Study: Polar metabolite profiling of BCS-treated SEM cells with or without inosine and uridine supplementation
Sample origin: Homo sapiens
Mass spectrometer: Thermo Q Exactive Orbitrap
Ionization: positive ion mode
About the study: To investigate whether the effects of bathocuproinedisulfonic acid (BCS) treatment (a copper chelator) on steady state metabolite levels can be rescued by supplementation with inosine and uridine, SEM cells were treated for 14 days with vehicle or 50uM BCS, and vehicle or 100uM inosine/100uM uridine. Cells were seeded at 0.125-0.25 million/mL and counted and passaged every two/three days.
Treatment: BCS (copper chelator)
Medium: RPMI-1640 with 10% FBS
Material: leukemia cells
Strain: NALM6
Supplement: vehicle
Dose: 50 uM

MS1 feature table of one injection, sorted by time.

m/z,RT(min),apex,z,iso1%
227.128,12.08,4.5e4,-,-
710.649,12.10,1.3e5,-,-
463.071,12.10,7.1e4,-,-
461.206,12.10,4.1e4,-,-
709.790,12.12,5.0e5,-,-
234.077,12.12,3.5e5,-,-
993.305,12.12,1.4e5,-,-
321.045,12.12,1.1e5,-,-
453.087,12.12,5.8e4,-,-
118.065,12.12,4.4e4,-,-
710.363,12.14,3.7e5,-,-
286.055,12.14,6.3e4,-,-
498.109,12.14,4.9e4,-,-
357.249,12.14,4.9e4,-,-
144.138,12.14,4.6e4,-,-
185.129,12.16,1.2e5,-,-
993.906,12.16,1.1e5,-,-
503.064,12.16,7.5e4,-,-
475.069,12.16,7.2e4,-,-
280.100,12.16,5.3e4,-,-
365.105,12.16,5.3e4,-,-
172.097,12.16,4.7e4,-,-
358.367,12.16,4.3e4,-,-
103.058,12.16,4.2e4,-,-
710.076,12.18,6.7e5,-,-
709.646,12.18,2.7e5,-,-
385.061,12.18,4.7e4,-,-
621.442,12.20,4.1e5,-,-
157.080,12.20,3.6e5,-,-
621.192,12.20,2.8e5,-,-
110.071,12.20,2.7e5,-,-
710.791,12.20,6.0e4,-,-
220.133,12.20,4.7e4,-,-
170.081,12.20,4.3e4,-,-
118.079,12.22,4.0e5,-,-
710.506,12.22,1.8e5,-,-
118.090,12.22,7.2e4,-,-
473.032,12.22,5.9e4,-,-
114.066,12.22,5.0e4,-,-
448.232,12.22,4.9e4,-,-
